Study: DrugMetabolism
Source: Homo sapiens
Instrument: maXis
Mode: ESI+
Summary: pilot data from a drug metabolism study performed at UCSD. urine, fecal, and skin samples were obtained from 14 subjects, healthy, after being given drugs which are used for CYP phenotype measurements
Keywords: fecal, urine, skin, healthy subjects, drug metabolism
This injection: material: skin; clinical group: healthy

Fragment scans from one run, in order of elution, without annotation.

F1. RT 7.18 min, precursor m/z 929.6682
mass/charge:
87.038; 101.095; 117.085; 175.130; 186.127; 204.144; 206.136; 215.142; 273.182; 302.204; 345.213; 387.297; 389.256; 447.289; 503.308; 562.206; 563.378; 621.419; 622.420; 657.471; 679.459; 680.448; 737.504; 738.512; 795.552; 796.536; 853.580; 899.977; 901.797; 902.913; 920.689; 921.166; 927.206; 929.664
relative abundance:
5; 7; 10; 10; 7; 6; 14; 10; 7; 7; 6; 5; 7; 7; 6; 5; 13; 16; 7; 5; 13; 7; 9; 5; 13; 7; 11; 5; 5; 5; 6; 6; 5; 100

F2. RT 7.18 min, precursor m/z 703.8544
mass/charge:
87.039; 94.067; 108.083; 115.070; 117.088; 119.098; 137.104; 148.087; 166.128; 175.129; 195.142; 204.157; 233.077; 233.173; 265.158; 283.258; 285.034; 291.710; 292.225; 310.314; 349.261; 349.771; 358.769; 365.137; 366.140; 396.357; 398.202; 421.245; 422.378; 423.752; 425.349; 464.291; 465.031; 588.331; 701.445; 701.521
relative abundance:
6; 7; 11; 15; 26; 5; 5; 5; 5; 24; 6; 6; 5; 15; 4; 10; 6; 6; 4; 4; 8; 5; 5; 100; 24; 5; 7; 7; 5; 8; 5; 6; 5; 6; 6; 5

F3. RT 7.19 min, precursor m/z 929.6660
mass/charge:
99.074; 117.087; 157.105; 175.134; 177.109; 186.122; 206.140; 221.125; 258.060; 273.188; 331.225; 390.258; 407.296; 418.769; 447.294; 505.344; 563.374; 613.287; 621.414; 622.428; 679.455; 735.486; 737.505; 738.514; 795.534; 796.545; 853.575; 854.584; 856.588; 860.136; 896.131; 917.226; 925.994; 926.684; 926.716; 929.662
relative abundance:
35; 31; 51; 36; 38; 86; 60; 23; 21; 38; 21; 29; 25; 20; 30; 63; 87; 21; 55; 25; 69; 31; 53; 22; 76; 36; 44; 40; 27; 24; 22; 23; 26; 28; 33; 100

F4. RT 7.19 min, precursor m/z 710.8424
mass/charge:
87.038; 95.057; 99.077; 101.091; 108.082; 115.071; 117.085; 118.090; 124.080; 137.103; 157.122; 166.125; 175.128; 176.795; 186.124; 195.145; 196.133; 215.143; 233.176; 233.202; 245.232; 253.201; 273.200; 313.231; 361.916; 365.136; 366.139; 369.275; 416.763; 445.280; 447.294; 514.373; 563.381; 621.415; 707.581; 708.581
relative abundance:
11; 9; 19; 8; 24; 14; 16; 12; 10; 16; 17; 20; 24; 7; 9; 12; 10; 16; 7; 10; 8; 9; 10; 8; 7; 100; 54; 7; 8; 7; 9; 9; 13; 11; 67; 35

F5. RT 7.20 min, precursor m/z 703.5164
mass/charge:
81.064; 87.034; 99.079; 108.085; 115.072; 117.087; 138.100; 157.056; 157.119; 166.123; 173.115; 175.130; 176.137; 207.028; 217.198; 233.177; 234.179; 234.199; 251.185; 253.196; 269.106; 283.260; 285.970; 309.272; 310.280; 313.295; 349.260; 365.135; 366.139; 482.984; 531.248; 581.853; 587.299; 643.369; 659.476; 701.472
relative abundance:
10; 8; 19; 32; 16; 61; 7; 7; 14; 8; 7; 60; 13; 10; 9; 22; 8; 7; 8; 10; 9; 19; 7; 18; 7; 8; 10; 100; 22; 7; 15; 9; 16; 9; 8; 10

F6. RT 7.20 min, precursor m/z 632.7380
mass/charge:
99.072; 113.047; 170.973; 175.054; 175.132; 176.959; 187.129; 194.999; 217.110; 232.120; 283.271; 284.989; 299.157; 307.269; 314.208; 314.307; 319.173; 348.211; 350.305; 365.151; 367.193; 387.246; 389.246; 405.171; 420.145; 505.336; 525.487; 621.431; 629.094; 629.424; 629.655; 629.762; 630.104; 630.402; 630.450; 630.545
relative abundance:
7; 7; 6; 8; 12; 7; 7; 7; 9; 10; 14; 8; 7; 7; 9; 11; 8; 9; 37; 11; 8; 8; 16; 7; 9; 10; 6; 8; 100; 24; 9; 76; 7; 8; 6; 16

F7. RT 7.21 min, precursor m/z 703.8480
mass/charge:
81.023; 87.038; 108.084; 115.072; 117.087; 135.113; 137.105; 157.120; 165.089; 166.125; 175.131; 176.139; 177.109; 204.152; 215.165; 223.034; 231.154; 233.171; 244.167; 253.192; 267.205; 283.259; 287.182; 291.218; 309.280; 325.275; 346.240; 365.139; 366.139; 367.271; 426.329; 507.259; 531.267; 533.106; 541.402; 547.439
relative abundance:
10; 29; 16; 42; 29; 9; 20; 15; 8; 8; 38; 18; 8; 14; 16; 10; 16; 25; 9; 11; 10; 39; 8; 8; 28; 8; 10; 100; 21; 8; 9; 9; 8; 8; 10; 8

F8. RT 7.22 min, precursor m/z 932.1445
mass/charge:
101.094; 117.091; 157.120; 186.123; 215.147; 244.169; 273.193; 302.211; 318.179; 331.217; 360.252; 369.254; 389.245; 389.773; 402.926; 447.295; 448.288; 505.335; 525.349; 563.377; 621.421; 679.459; 737.499; 738.521; 795.534; 796.554; 854.573; 895.885; 899.408; 924.860; 925.186; 929.092; 929.159; 929.663; 930.156; 932.145
relative abundance:
2; 1; 2; 2; 3; 3; 1; 2; 2; 2; 2; 1; 2; 1; 1; 2; 1; 3; 1; 4; 4; 2; 2; 2; 4; 1; 2; 1; 1; 1; 1; 1; 9; 7; 8; 100

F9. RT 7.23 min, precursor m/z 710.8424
mass/charge:
79.063; 87.038; 101.091; 117.085; 137.102; 157.117; 167.140; 175.131; 176.134; 177.133; 186.128; 195.148; 195.799; 196.137; 204.152; 215.147; 233.171; 234.178; 273.189; 285.199; 291.192; 291.217; 365.134; 366.143; 389.251; 447.282; 448.297; 485.131; 561.377; 564.374; 604.415; 621.427; 707.574; 707.691; 708.493; 708.587
relative abundance:
5; 5; 12; 17; 22; 10; 6; 23; 6; 6; 10; 11; 11; 5; 10; 13; 18; 10; 8; 5; 6; 9; 100; 14; 11; 5; 5; 5; 5; 7; 5; 5; 57; 5; 5; 36

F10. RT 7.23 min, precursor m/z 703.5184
mass/charge:
87.039; 97.063; 99.077; 108.081; 115.072; 116.075; 117.088; 118.087; 133.097; 137.103; 157.120; 166.130; 173.118; 175.129; 183.208; 215.191; 233.173; 234.185; 235.180; 261.137; 283.264; 309.284; 311.227; 337.090; 365.135; 366.140; 373.239; 394.785; 397.006; 405.276; 411.363; 417.222; 425.303; 465.342; 483.351; 593.335
relative abundance:
16; 6; 11; 32; 9; 7; 81; 10; 6; 22; 20; 11; 13; 65; 6; 6; 28; 8; 7; 8; 32; 10; 6; 7; 100; 25; 6; 8; 8; 6; 6; 9; 10; 11; 8; 6

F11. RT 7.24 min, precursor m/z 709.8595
mass/charge:
79.060; 97.061; 99.030; 99.077; 101.090; 108.083; 115.070; 117.088; 137.102; 166.126; 175.128; 178.110; 186.121; 195.146; 204.155; 215.152; 233.174; 235.160; 262.195; 272.180; 291.222; 293.023; 302.221; 317.885; 359.242; 365.137; 366.140; 367.143; 389.255; 394.742; 447.300; 447.824; 563.374; 679.461; 707.490; 707.577
relative abundance:
4; 3; 4; 5; 8; 16; 5; 19; 5; 7; 9; 5; 4; 12; 4; 14; 15; 7; 6; 7; 6; 6; 5; 3; 5; 100; 32; 5; 4; 4; 6; 4; 5; 6; 5; 62

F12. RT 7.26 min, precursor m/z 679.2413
mass/charge:
283.262; 337.106; 338.111; 365.137; 366.142; 367.143; 676.599
relative abundance:
2; 59; 6; 100; 26; 4; 2

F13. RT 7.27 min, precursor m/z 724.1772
mass/charge:
108.083; 117.089; 223.176; 262.134; 262.191; 263.198; 265.116; 283.268; 290.158; 302.722; 321.170; 323.181; 357.203; 366.142; 385.185; 407.314; 439.206; 451.429; 495.259; 496.263; 523.225; 551.332; 552.434; 553.363; 607.389; 608.396; 616.872; 641.426; 662.460; 663.452; 664.463; 685.442; 686.438; 703.246; 720.491; 721.505
relative abundance:
29; 13; 18; 15; 15; 13; 16; 30; 19; 18; 15; 13; 35; 13; 23; 14; 28; 13; 20; 17; 18; 29; 14; 19; 26; 41; 14; 13; 13; 100; 38; 23; 16; 13; 17; 14

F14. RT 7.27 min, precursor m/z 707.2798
mass/charge:
79.061; 87.037; 99.069; 108.081; 115.070; 117.087; 137.105; 157.120; 159.139; 166.126; 175.131; 195.143; 195.812; 196.162; 204.156; 206.139; 215.143; 233.174; 234.181; 259.852; 262.202; 291.215; 310.226; 316.891; 322.722; 331.205; 337.108; 349.266; 365.137; 366.139; 368.279; 407.296; 426.302; 447.305; 658.090; 705.426
relative abundance:
5; 5; 5; 20; 16; 44; 28; 18; 5; 24; 49; 4; 6; 4; 15; 4; 5; 25; 9; 6; 5; 5; 6; 4; 5; 6; 6; 4; 100; 27; 5; 7; 5; 5; 5; 5

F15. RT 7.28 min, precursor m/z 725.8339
mass/charge:
87.039; 117.089; 159.136; 166.127; 175.128; 195.147; 201.126; 232.117; 233.171; 247.835; 267.171; 273.178; 291.206; 325.881; 327.174; 337.138; 348.200; 357.703; 389.266; 438.302; 438.790; 496.251; 545.386; 551.329; 552.337; 607.394; 608.399; 663.452; 664.461; 665.461; 685.434; 722.652; 723.557; 724.177; 725.825
relative abundance:
6; 25; 9; 10; 19; 5; 7; 8; 15; 8; 9; 6; 6; 5; 6; 5; 6; 5; 5; 5; 8; 7; 5; 11; 8; 13; 6; 40; 12; 7; 7; 7; 5; 10; 100

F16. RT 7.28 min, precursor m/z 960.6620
mass/charge:
168.107; 175.136; 193.144; 226.981; 239.242; 273.190; 293.698; 310.203; 331.221; 367.254; 418.295; 446.284; 455.671; 484.846; 485.065; 541.415; 549.534; 603.411; 617.267; 679.898; 714.574; 725.352; 725.963; 739.489; 793.013; 820.922; 892.937; 898.815; 910.640; 956.618; 956.738; 957.674; 958.178; 958.690; 959.018; 960.659
relative abundance:
8; 8; 8; 10; 8; 10; 8; 10; 16; 6; 10; 7; 10; 10; 6; 9; 6; 6; 7; 7; 8; 6; 6; 6; 7; 7; 7; 7; 10; 6; 6; 9; 12; 20; 7; 100

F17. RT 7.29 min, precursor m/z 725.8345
mass/charge:
99.078; 108.080; 115.069; 117.087; 137.102; 175.131; 206.142; 215.157; 232.112; 233.117; 262.704; 267.174; 273.194; 293.185; 305.861; 309.286; 325.216; 380.259; 409.278; 495.255; 496.268; 551.332; 554.371; 563.381; 607.385; 609.402; 621.420; 663.451; 664.456; 665.465; 679.458; 685.433; 702.577; 723.590; 723.858; 725.830
relative abundance:
7; 4; 7; 8; 4; 10; 5; 4; 4; 5; 4; 4; 4; 4; 5; 6; 5; 4; 4; 7; 6; 6; 6; 6; 8; 4; 7; 25; 10; 4; 5; 8; 4; 4; 5; 100

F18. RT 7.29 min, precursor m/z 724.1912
mass/charge:
99.078; 117.088; 186.120; 195.144; 213.782; 232.137; 247.868; 251.124; 261.143; 291.153; 309.117; 313.205; 337.099; 349.258; 377.325; 383.141; 444.264; 445.270; 475.021; 487.322; 495.260; 497.354; 505.321; 525.350; 551.328; 572.496; 595.316; 605.016; 607.396; 609.412; 663.451; 664.463; 665.478; 718.184; 720.526; 722.493
relative abundance:
63; 36; 45; 28; 48; 27; 30; 25; 30; 33; 28; 32; 44; 29; 27; 23; 26; 25; 23; 45; 34; 23; 25; 42; 48; 25; 25; 28; 100; 24; 95; 66; 27; 30; 27; 34

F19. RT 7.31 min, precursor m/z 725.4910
mass/charge:
101.090; 108.083; 117.088; 118.090; 157.120; 186.122; 233.176; 267.176; 291.216; 304.238; 305.873; 309.278; 325.220; 328.312; 361.233; 386.716; 409.263; 425.303; 429.300; 429.800; 448.294; 495.263; 496.331; 505.332; 525.350; 551.328; 551.359; 607.387; 608.399; 663.449; 664.463; 665.459; 685.436; 686.448; 723.855; 725.498
relative abundance:
13; 15; 19; 6; 10; 11; 22; 6; 6; 7; 7; 9; 19; 7; 6; 6; 9; 7; 7; 8; 9; 19; 8; 7; 7; 9; 7; 10; 7; 59; 32; 11; 6; 8; 11; 100

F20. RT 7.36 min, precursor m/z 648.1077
mass/charge:
87.041; 108.082; 117.087; 175.088; 175.127; 186.121; 193.774; 195.165; 203.086; 214.120; 231.796; 235.161; 238.139; 261.112; 329.681; 337.105; 338.105; 349.866; 367.139; 407.245; 412.416; 563.383; 595.428; 621.421; 645.783; 648.106
relative abundance:
2; 2; 4; 2; 3; 6; 2; 3; 2; 2; 3; 5; 2; 2; 3; 100; 16; 2; 3; 2; 2; 2; 3; 2; 2; 39

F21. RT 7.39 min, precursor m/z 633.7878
mass/charge:
81.025; 99.076; 108.082; 109.084; 117.086; 123.033; 137.102; 145.107; 157.121; 166.124; 167.128; 175.133; 177.116; 179.174; 186.123; 195.145; 204.154; 215.152; 215.818; 224.172; 231.172; 233.177; 235.156; 238.135; 273.186; 273.866; 279.199; 291.225; 329.734; 331.211; 351.245; 386.784; 389.249; 447.293; 621.422; 622.417
relative abundance:
23; 38; 100; 10; 40; 12; 26; 10; 27; 25; 11; 31; 10; 11; 44; 16; 12; 38; 12; 14; 11; 28; 20; 15; 18; 10; 11; 12; 11; 21; 12; 14; 21; 40; 30; 16

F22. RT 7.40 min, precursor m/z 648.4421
mass/charge:
108.079; 305.873; 337.105; 338.108; 339.116; 505.327; 645.489; 648.445
relative abundance:
4; 2; 100; 8; 3; 2; 2; 34

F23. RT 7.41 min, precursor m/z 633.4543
mass/charge:
99.075; 108.084; 109.085; 115.072; 117.088; 118.087; 137.102; 157.102; 166.127; 175.133; 176.790; 195.144; 195.804; 204.151; 206.139; 215.152; 224.168; 233.173; 243.151; 244.170; 253.842; 273.187; 302.209; 319.151; 331.225; 387.242; 389.253; 399.281; 427.300; 447.293; 448.289; 505.336; 563.367; 572.399; 621.408; 630.507
relative abundance:
18; 46; 23; 49; 71; 20; 35; 27; 62; 37; 29; 36; 57; 15; 35; 28; 22; 100; 15; 45; 24; 35; 29; 13; 13; 18; 25; 16; 21; 40; 17; 42; 21; 14; 20; 16

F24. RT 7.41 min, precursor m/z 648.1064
mass/charge:
99.074; 146.101; 174.074; 204.089; 213.117; 232.804; 233.184; 247.033; 262.186; 305.872; 328.707; 337.104; 338.105; 380.248; 389.267; 409.267; 482.158; 496.320; 516.345; 563.373; 611.136; 648.109
relative abundance:
2; 2; 3; 2; 2; 2; 2; 3; 2; 3; 2; 100; 11; 2; 2; 4; 2; 3; 2; 5; 2; 66

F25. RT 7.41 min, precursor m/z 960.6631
mass/charge:
81.030; 181.002; 194.989; 215.159; 229.077; 231.121; 289.104; 313.203; 330.219; 333.245; 425.182; 541.221; 545.369; 592.396; 604.442; 621.424; 679.461; 737.502; 774.973; 787.172; 810.893; 853.590; 854.594; 897.755; 900.964; 903.065; 910.003; 913.672; 922.430; 930.130; 934.647; 956.767; 958.179; 958.690; 960.660
relative abundance:
1; 1; 1; 2; 2; 1; 2; 3; 1; 1; 2; 2; 1; 1; 1; 2; 4; 2; 1; 1; 1; 3; 1; 1; 1; 2; 2; 1; 1; 1; 1; 1; 5; 7; 100

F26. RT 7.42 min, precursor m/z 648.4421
mass/charge:
101.093; 108.085; 117.085; 175.131; 233.173; 331.231; 337.106; 338.105; 339.119; 364.248; 365.146; 408.273; 447.309; 576.574; 646.448; 646.493; 648.440
relative abundance:
3; 2; 4; 5; 3; 2; 87; 8; 3; 2; 2; 2; 2; 2; 2; 2; 100

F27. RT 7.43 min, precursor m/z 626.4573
mass/charge:
87.038; 99.075; 108.082; 115.072; 117.088; 137.104; 166.127; 175.131; 229.922; 233.175; 245.930; 247.933; 255.919; 269.936; 285.946; 287.949; 290.927; 332.945; 393.967; 407.300; 415.984; 456.991; 477.004; 477.985; 483.351; 541.009; 542.009; 622.033; 623.031; 624.034; 624.094
relative abundance:
3; 7; 8; 3; 17; 7; 6; 9; 2; 8; 3; 6; 2; 4; 2; 2; 2; 3; 2; 2; 2; 4; 3; 3; 2; 8; 3; 4; 100; 32; 3

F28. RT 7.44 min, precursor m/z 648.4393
mass/charge:
137.103; 175.132; 186.124; 193.771; 337.041; 337.104; 338.110; 380.249; 503.309; 563.377; 648.443
relative abundance:
2; 4; 3; 2; 2; 100; 11; 3; 2; 2; 78

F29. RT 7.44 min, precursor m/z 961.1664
mass/charge:
124.079; 143.074; 182.027; 186.125; 280.869; 295.187; 311.182; 369.975; 403.271; 447.288; 503.309; 534.892; 563.385; 563.911; 600.444; 604.284; 619.388; 641.410; 719.525; 737.487; 789.526; 796.550; 839.589; 853.577; 854.010; 907.536; 921.372; 924.854; 957.724; 957.893; 958.178; 958.281; 958.680; 959.197; 959.632; 961.166
relative abundance:
1; 2; 1; 1; 1; 1; 1; 1; 1; 1; 1; 1; 2; 1; 1; 1; 1; 1; 1; 2; 1; 1; 1; 1; 1; 1; 1; 1; 2; 1; 6; 1; 5; 4; 1; 100

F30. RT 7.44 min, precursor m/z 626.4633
mass/charge:
87.037; 108.081; 115.071; 117.088; 118.089; 137.103; 157.125; 173.118; 175.132; 195.147; 233.177; 241.946; 246.931; 287.945; 289.941; 309.232; 394.972; 412.977; 478.008; 478.997; 541.004; 559.020; 622.044; 623.031; 624.030
relative abundance:
2; 5; 6; 16; 2; 6; 3; 2; 14; 2; 3; 2; 3; 4; 3; 2; 3; 2; 2; 3; 4; 4; 2; 100; 23

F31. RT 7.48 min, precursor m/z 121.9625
mass/charge:
113.961; 121.962
relative abundance:
15; 100

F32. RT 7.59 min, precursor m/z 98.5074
mass/charge:
87.000; 88.000; 89.959; 90.941; 96.005; 97.005
relative abundance:
82; 18; 7; 5; 100; 25

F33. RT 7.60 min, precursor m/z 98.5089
mass/charge:
86.999; 90.942; 96.004
relative abundance:
100; 6; 83

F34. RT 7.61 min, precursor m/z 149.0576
mass/charge:
105.007; 105.032; 113.964; 116.968; 130.961; 131.971; 132.942; 132.971; 136.961; 149.057
relative abundance:
10; 14; 7; 15; 6; 14; 7; 6; 9; 100

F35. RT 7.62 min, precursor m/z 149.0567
mass/charge:
105.029; 106.027; 107.960; 130.965; 131.928; 131.976; 132.019; 137.024; 138.032; 142.956; 149.058
relative abundance:
31; 6; 8; 6; 7; 7; 8; 13; 11; 5; 100

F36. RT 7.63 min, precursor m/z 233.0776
mass/charge:
79.048; 105.033; 113.963; 121.023; 128.987; 148.976; 150.958; 151.938; 167.016; 167.950; 178.998; 179.875; 180.012; 181.026; 185.928; 194.937; 201.857; 207.049; 208.877; 209.063; 209.951; 212.003; 213.884; 215.023; 215.923; 218.078; 233.078
relative abundance:
8; 6; 8; 10; 5; 6; 7; 8; 8; 6; 5; 6; 6; 8; 8; 5; 6; 5; 7; 15; 5; 7; 10; 9; 5; 5; 100

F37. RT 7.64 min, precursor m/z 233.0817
mass/charge:
84.956; 105.028; 113.957; 128.963; 139.004; 146.970; 151.937; 161.014; 161.047; 161.061; 164.983; 165.068; 168.929; 168.996; 180.969; 191.967; 192.982; 195.876; 196.003; 200.986; 202.023; 202.089; 205.995; 207.048; 208.888; 209.953; 211.036; 213.881; 215.023; 227.970; 228.958; 233.079
relative abundance:
5; 8; 5; 9; 7; 6; 10; 6; 7; 7; 5; 8; 11; 5; 6; 8; 8; 8; 5; 5; 6; 8; 10; 7; 5; 5; 5; 14; 6; 9; 7; 100
